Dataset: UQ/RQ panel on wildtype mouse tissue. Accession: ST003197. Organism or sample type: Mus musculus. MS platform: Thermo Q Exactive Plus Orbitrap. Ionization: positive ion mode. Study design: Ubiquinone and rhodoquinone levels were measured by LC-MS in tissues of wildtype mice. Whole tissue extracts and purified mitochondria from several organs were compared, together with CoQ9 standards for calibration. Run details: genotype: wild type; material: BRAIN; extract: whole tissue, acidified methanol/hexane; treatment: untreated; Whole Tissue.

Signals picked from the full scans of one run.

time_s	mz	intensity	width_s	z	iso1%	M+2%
194	816.559	4.2e4	6	1	77	-
194	900.535	2.6e4	13	-	-	-
195	861.491	5.3e4	17	-	-	-
196	899.782	2.6e4	29	-	-	-
197	902.551	3.2e4	25	-	-	-
197	773.573	2.9e4	14	-	-	-
197	788.737	2.7e4	17	-	-	-
197	733.598	7.1e4	19	-	-	-
197	738.578	3.2e4	36	-	-	-
197	867.550	2.7e4	13	-	-	-
197	761.213	2.4e4	7	-	-	-
198	612.609	3.2e4	13	-	-	-
199	600.507	3.9e4	4	-	-	-
199	603.415	6.4e4	13	-	-	-
199	647.440	4.5e4	16	-	-	-
199	607.393	3.1e4	12	-	-	-
200	641.512	3.0e4	17	-	-	-
200	645.546	8.9e4	14	1	42	22
200	735.846	2.5e4	22	-	-	-
201	862.515	5.1e4	22	-	-	-
201	846.750	2.7e4	23	-	-	-
202	883.775	6.6e4	25	-	-	-
202	600.515	4.3e4	22	-	-	-
202	618.517	2.6e4	16	-	-	-
202	872.557	2.6e4	48	-	-	-
202	625.518	8.1e4	105	-	-	-
202	881.759	7.3e4	25	1	52	-
202	856.745	7.1e4	25	-	-	-
202	874.788	6.9e4	25	-	-	-
202	669.545	5.4e4	28	1	59	-
202	872.762	5.3e4	28	-	-	-
202	879.740	3.6e4	23	-	-	-
203	853.727	3.9e4	28	1	64	-
203	848.766	3.7e4	9	1	64	-
203	859.768	3.2e4	30	-	-	-
204	830.728	2.6e4	21	-	-	-
205	621.441	3.3e4	25	-	-	-
205	907.513	2.7e4	22	-	-	-
205	783.059	2.4e4	19	-	-	-
205	842.578	4.7e4	39	-	-	-
205	890.467	2.6e4	9	-	-	-
206	617.513	6.3e4	26	-	-	-
206	619.526	4.6e4	10	-	-	-
206	876.794	3.5e4	25	-	-	-
206	632.636	3.4e4	14	-	-	-
206	889.561	3.3e4	10	-	-	-
206	870.751	2.8e4	9	-	-	-
206	631.626	2.7e4	14	-	-	-
206	691.465	2.6e4	13	-	-	-
207	606.550	6.8e4	82	-	-	-
207	858.747	5.3e4	7	-	-	-
207	882.760	3.9e4	4	-	-	-
207	643.529	3.0e4	14	-	-	-
207	826.560	2.5e4	5	-	-	-
207	829.722	4.6e4	30	1	68	-
207	885.784	3.6e4	25	-	-	-
207	851.544	3.1e4	37	-	-	-
207	873.772	2.6e4	23	-	-	-
207	849.552	2.6e4	30	-	-	-
208	630.631	5.2e4	14	-	-	-
208	626.523	4.1e4	60	-	-	-
208	709.508	5.3e4	5	-	-	-
208	805.051	2.5e4	13	-	-	-
209	880.505	6.1e4	59	-	-	-
209	767.553	6.0e4	53	-	-	-
209	886.546	3.9e4	20	-	-	-
209	900.545	2.8e4	11	-	-	-
209	821.567	2.6e4	3	-	-	-
210	876.559	8.3e4	88	1	55	-
210	630.621	2.6e4	7	-	-	-
210	860.496	8.6e4	54	-	-	-
210	874.488	6.8e4	56	1	65	-
210	818.536	4.6e4	5	-	-	-
210	817.562	3.6e4	8	-	-	-
210	912.537	3.2e4	16	-	-	-
210	878.544	3.0e4	11	-	-	-
210	725.558	2.7e4	7	-	-	-
211	760.296	9.2e4	12	-	-	-
211	760.358	8.2e4	8	-	-	-
211	724.566	5.3e4	5	-	-	-
211	881.506	4.2e4	53	-	-	-
211	906.504	3.0e4	19	-	-	-
211	742.585	9.7e4	8	1	45	-
211	802.554	4.7e4	29	-	-	-
211	824.539	3.7e4	12	-	-	-
211	890.475	2.7e4	4	-	-	-
212	902.583	4.0e4	6	-	-	-
213	894.548	2.5e4	19	-	-	-
216	889.575	2.9e4	5	-	-	-
216	802.559	3.3e4	8	-	-	-
216	851.563	3.0e4	4	-	-	-
218	861.488	4.8e4	14	-	-	-
219	708.503	7.8e4	16	1	45	-
219	823.549	2.7e4	51	-	-	-
219	816.551	5.1e4	32	-	-	-
219	910.536	3.0e4	19	-	-	-
219	868.533	2.8e4	53	-	-	-
220	815.681	9.4e4	5	-	-	-
220	641.368	5.9e4	6	1	44	-
220	685.389	5.2e4	7	1	43	-
